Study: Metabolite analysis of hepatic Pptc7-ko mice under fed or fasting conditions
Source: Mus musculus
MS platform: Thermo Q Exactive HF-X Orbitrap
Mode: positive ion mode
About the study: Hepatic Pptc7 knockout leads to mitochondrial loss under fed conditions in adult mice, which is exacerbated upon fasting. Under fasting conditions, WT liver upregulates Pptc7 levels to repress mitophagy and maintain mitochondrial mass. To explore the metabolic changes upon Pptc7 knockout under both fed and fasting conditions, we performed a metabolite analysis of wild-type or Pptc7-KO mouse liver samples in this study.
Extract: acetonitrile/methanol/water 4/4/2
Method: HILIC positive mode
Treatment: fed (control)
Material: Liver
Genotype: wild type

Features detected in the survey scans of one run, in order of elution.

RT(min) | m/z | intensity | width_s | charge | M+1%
3.90 | 627.326 | 4.3e5 | 12 | 1 | 20
3.90 | 211.921 | 3.4e5 | 4 | - | -
3.91 | 94.066 | 4.5e5 | 3 | - | -
3.92 | 226.097 | 5.1e5 | 13 | - | -
3.93 | 104.993 | 2.5e6 | 4 | - | -
3.93 | 119.060 | 9.2e5 | 11 | - | -
3.93 | 118.065 | 3.5e5 | 16 | - | -
3.93 | 211.110 | 3.4e5 | 14 | - | -
3.94 | 277.922 | 2.9e5 | 74 | - | -
3.95 | 213.116 | 3.1e6 | 14 | 1 | 15
3.95 | 195.091 | 4.6e5 | 14 | 1 | 19
3.95 | 77.039 | 2.5e5 | 13 | - | -
3.96 | 262.238 | 2.8e6 | 16 | 1 | 14
3.96 | 107.967 | 2.0e6 | 193 | - | -
3.96 | 626.322 | 7.7e5 | 14 | - | -
3.96 | 198.043 | 2.3e5 | 35 | - | -
3.97 | 139.915 | 1.4e6 | 249 | - | -
3.97 | 402.358 | 8.2e5 | 10 | 1 | 25
3.98 | 177.106 | 2.2e5 | 24 | - | -
4.01 | 232.119 | 2.7e6 | 11 | 1 | 11
4.01 | 211.916 | 5.7e5 | 6 | - | -
4.01 | 446.399 | 3.2e5 | 16 | 1 | 36
4.02 | 212.318 | 6.7e5 | 3 | - | -
4.02 | 171.186 | 2.5e5 | 11 | - | -
4.03 | 153.041 | 8.4e5 | 25 | - | -
4.04 | 214.253 | 2.0e6 | 15 | 1 | 15
4.06 | 132.066 | 2.2e5 | 20 | - | -
4.07 | 98.072 | 4.8e5 | 3 | - | -
4.09 | 123.941 | 1.2e6 | 145 | - | -
4.09 | 150.076 | 3.4e5 | 18 | - | -
4.11 | 104.993 | 2.4e6 | 26 | - | -
4.14 | 114.092 | 1.4e6 | 33 | 1 | 8
4.14 | 126.066 | 3.9e5 | 28 | - | -
4.15 | 272.186 | 1.2e6 | 13 | 1 | 15
4.19 | 234.189 | 1.4e6 | 11 | - | -
4.20 | 361.234 | 3.7e5 | 9 | - | -
4.20 | 892.694 | 2.6e5 | 19 | 1 | 65
4.21 | 775.536 | 4.4e5 | 37 | - | -
4.21 | 913.529 | 4.0e5 | 73 | - | -
4.26 | 329.280 | 5.4e5 | 17 | 1 | 24
4.26 | 319.304 | 4.1e5 | 32 | - | -
4.26 | 432.384 | 3.1e5 | 15 | - | -
4.26 | 263.110 | 2.9e5 | 20 | - | -
4.26 | 517.302 | 2.8e5 | 38 | - | -
4.27 | 774.533 | 8.8e5 | 47 | - | -
4.27 | 328.321 | 5.2e5 | 14 | - | -
4.27 | 186.185 | 4.0e5 | 13 | - | -
4.28 | 186.222 | 4.3e5 | 15 | - | -
4.28 | 129.077 | 3.4e5 | 41 | - | -
4.28 | 249.171 | 2.4e5 | 13 | - | -
4.30 | 200.201 | 4.3e5 | 15 | 1 | 16
4.32 | 332.208 | 1.8e6 | 52 | - | -
4.32 | 248.168 | 1.7e6 | 12 | - | -
4.32 | 516.299 | 8.7e5 | 56 | - | -
4.32 | 375.169 | 2.2e5 | 54 | - | -
4.33 | 226.082 | 5.9e5 | 19 | 1 | 11
4.35 | 112.087 | 2.0e6 | 72 | - | -
4.36 | 118.087 | 8.3e5 | 27 | - | -
4.36 | 99.056 | 5.7e5 | 166 | - | -
4.38 | 353.187 | 2.5e6 | 49 | 1 | 19
4.38 | 333.201 | 5.2e5 | 47 | - | -
4.39 | 328.248 | 2.5e5 | 13 | - | -
4.41 | 286.274 | 2.8e5 | 16 | - | -
4.42 | 104.107 | 8.9e5 | 45 | - | -
4.44 | 305.226 | 3.6e5 | 22 | - | -
4.44 | 400.317 | 3.0e5 | 11 | - | -
4.44 | 192.149 | 2.2e5 | 13 | - | -
4.45 | 157.170 | 5.8e5 | 13 | - | -
4.49 | 104.993 | 2.3e6 | 9 | - | -
4.49 | 74.097 | 7.7e5 | 37 | - | -
4.49 | 228.232 | 4.4e5 | 18 | - | -
4.49 | 201.196 | 2.7e5 | 15 | - | -
4.50 | 217.191 | 5.3e5 | 14 | - | -
4.53 | 232.119 | 8.3e5 | 12 | 1 | 12
4.53 | 321.203 | 4.1e5 | 9 | - | -
4.54 | 228.269 | 3.5e5 | 13 | 1 | 19
4.54 | 182.190 | 2.8e5 | 16 | - | -
4.54 | 130.065 | 2.2e5 | 11 | - | -
4.54 | 164.057 | 2.2e5 | 30 | - | -
4.57 | 112.051 | 1.7e6 | 11 | - | -
4.57 | 345.257 | 5.4e5 | 11 | - | -
4.57 | 369.161 | 2.8e5 | 50 | - | -
4.59 | 794.611 | 1.1e6 | 13 | - | -
4.62 | 74.097 | 7.7e5 | 139 | - | -
4.64 | 272.258 | 8.7e5 | 15 | 1 | 19
4.64 | 544.363 | 5.9e5 | 10 | 1 | 30
4.64 | 172.079 | 2.9e5 | 13 | - | -
4.64 | 795.614 | 2.5e5 | 9 | - | -
4.64 | 130.523 | 2.5e5 | 10 | - | -
4.64 | 129.797 | 2.4e5 | 14 | - | -
4.65 | 505.411 | 1.0e6 | 15 | 1 | 34
4.65 | 131.157 | 7.4e5 | 15 | 1 | 14
4.68 | 216.142 | 1.2e6 | 15 | - | -
4.68 | 201.160 | 8.0e5 | 35 | 1 | 13
4.69 | 289.248 | 1.2e6 | 14 | 1 | 13
4.69 | 793.558 | 3.0e5 | 15 | - | -
4.69 | 474.285 | 2.3e5 | 14 | 1 | 31
4.70 | 200.237 | 1.8e6 | 11 | 1 | 14
4.70 | 126.895 | 2.7e5 | 25 | - | -
4.71 | 123.055 | 1.6e6 | 150 | - | -
4.73 | 137.107 | 2.4e5 | 65 | - | -
4.75 | 124.898 | 2.8e5 | 21 | - | -
4.79 | 104.993 | 2.3e6 | 12 | - | -
4.79 | 282.279 | 4.3e5 | 16 | - | -
4.80 | 290.269 | 1.0e6 | 89 | 1 | 17
4.80 | 270.315 | 3.9e5 | 12 | 1 | 18
4.81 | 502.364 | 2.8e5 | 21 | - | -
4.81 | 774.496 | 2.2e5 | 14 | 1 | 43
4.82 | 344.316 | 4.7e5 | 16 | 1 | 29
4.84 | 112.051 | 2.8e6 | 20 | 1 | 5
4.86 | 277.091 | 3.1e5 | 18 | - | -
4.88 | 175.126 | 5.4e5 | 14 | - | -
4.88 | 256.101 | 3.3e5 | 21 | - | -
4.89 | 130.086 | 9.9e5 | 121 | - | -
4.89 | 292.061 | 5.8e5 | 20 | - | -
4.89 | 166.097 | 3.3e5 | 14 | - | -
4.91 | 286.310 | 6.7e5 | 17 | - | -
4.93 | 174.149 | 1.9e6 | 28 | 1 | 10
4.94 | 255.109 | 7.6e5 | 20 | - | -
4.94 | 172.206 | 4.5e5 | 12 | - | -
4.95 | 244.227 | 3.1e5 | 16 | - | -
4.96 | 276.087 | 2.8e6 | 23 | - | -
4.96 | 275.277 | 1.0e6 | 26 | 1 | 10
4.96 | 242.284 | 3.2e5 | 18 | - | -
4.96 | 348.311 | 2.3e5 | 17 | - | -
4.97 | 361.065 | 2.2e5 | 18 | - | -
5.01 | 360.285 | 3.8e5 | 10 | - | -
5.04 | 317.288 | 5.4e5 | 16 | 1 | 12
5.05 | 155.154 | 2.5e5 | 25 | - | -
5.09 | 330.283 | 1.4e6 | 15 | - | -
5.09 | 200.164 | 3.0e5 | 19 | - | -
5.11 | 316.285 | 3.0e6 | 16 | - | -
5.11 | 258.279 | 2.8e6 | 15 | 1 | 18
5.11 | 211.996 | 7.1e5 | 40 | - | -
5.11 | 156.138 | 6.9e5 | 105 | 1 | 12
5.11 | 317.172 | 3.8e5 | 13 | - | -
5.11 | 920.725 | 2.2e5 | 11 | 1 | 64
5.16 | 227.970 | 2.5e5 | 45 | - | -
5.17 | 214.253 | 2.9e5 | 16 | - | -
5.19 | 166.097 | 3.5e5 | 6 | - | -
5.22 | 246.243 | 1.6e6 | 23 | 1 | 15
5.22 | 305.226 | 1.0e6 | 15 | 1 | 17
5.22 | 298.114 | 4.4e5 | 24 | - | -
5.23 | 132.048 | 3.4e5 | 18 | - | -
5.28 | 686.439 | 1.7e6 | 173 | - | -
5.28 | 726.462 | 4.6e5 | 65 | - | -
5.29 | 104.107 | 9.6e5 | 48 | - | -
5.34 | 246.170 | 8.3e5 | 15 | - | -
5.35 | 288.253 | 3.1e6 | 147 | 1 | 18
5.35 | 892.694 | 1.9e6 | 12 | 1 | 64
5.39 | 364.284 | 7.0e5 | 20 | 1 | 27
5.40 | 104.993 | 2.4e6 | 38 | - | -
5.40 | 319.304 | 5.1e5 | 31 | - | -
5.42 | 79.990 | 8.7e5 | 162 | - | -
5.43 | 186.222 | 6.2e5 | 16 | - | -
5.44 | 317.189 | 8.1e5 | 56 | - | -
5.46 | 301.194 | 8.7e5 | 17 | - | -
5.46 | 106.069 | 3.4e5 | 36 | - | -
5.48 | 172.079 | 8.6e5 | 15 | 1 | 10
5.49 | 358.237 | 2.3e5 | 18 | - | -
5.50 | 210.134 | 1.3e6 | 25 | 1 | 9
5.54 | 88.076 | 6.9e5 | 140 | - | -
5.61 | 665.460 | 2.4e6 | 177 | - | -
5.61 | 694.496 | 9.4e5 | 94 | 1 | 52
5.61 | 799.511 | 3.1e5 | 26 | - | -
5.63 | 708.512 | 1.1e6 | 96 | 1 | 48
5.63 | 750.519 | 2.8e5 | 76 | 1 | 58
5.70 | 864.663 | 6.2e5 | 10 | 1 | 51
5.70 | 460.269 | 3.2e5 | 107 | 1 | 34
5.70 | 890.542 | 3.0e5 | 23 | - | -
5.70 | 607.391 | 3.0e5 | 77 | - | -
5.73 | 151.123 | 6.1e5 | 27 | - | -
5.73 | 84.081 | 5.7e5 | 78 | - | -
5.75 | 97.077 | 6.5e5 | 143 | - | -
5.79 | 198.079 | 2.4e5 | 19 | - | -
5.80 | 260.222 | 2.9e5 | 19 | - | -
5.80 | 250.080 | 2.4e5 | 19 | - | -
5.82 | 402.394 | 3.8e5 | 19 | 1 | 31
5.83 | 277.140 | 6.4e5 | 21 | - | -
5.83 | 356.254 | 3.0e5 | 19 | - | -
5.84 | 232.154 | 5.6e5 | 18 | - | -
5.86 | 228.098 | 5.3e5 | 25 | - | -
5.86 | 148.025 | 3.2e5 | 19 | - | -
5.88 | 86.097 | 1.3e6 | 97 | - | -
5.88 | 159.076 | 3.7e5 | 37 | - | -
5.95 | 533.326 | 1.7e6 | 64 | - | -
5.97 | 290.252 | 1.9e6 | 17 | - | -
6.01 | 291.255 | 2.2e5 | 16 | - | -
6.03 | 200.164 | 1.3e6 | 20 | - | -
6.05 | 216.066 | 3.4e5 | 47 | - | -
6.05 | 682.486 | 2.6e5 | 129 | - | -
6.06 | 374.363 | 1.8e6 | 16 | 1 | 22
6.06 | 192.030 | 4.2e5 | 15 | - | -
6.07 | 148.060 | 7.6e5 | 205 | - | -
6.07 | 71.061 | 7.2e5 | 171 | - | -
6.08 | 170.048 | 1.9e6 | 14 | 1 | 5
6.08 | 194.085 | 1.2e6 | 50 | - | -
6.09 | 462.267 | 1.1e6 | 75 | - | -
6.09 | 498.288 | 1.1e6 | 75 | - | -
6.09 | 262.238 | 5.2e5 | 30 | 1 | 15
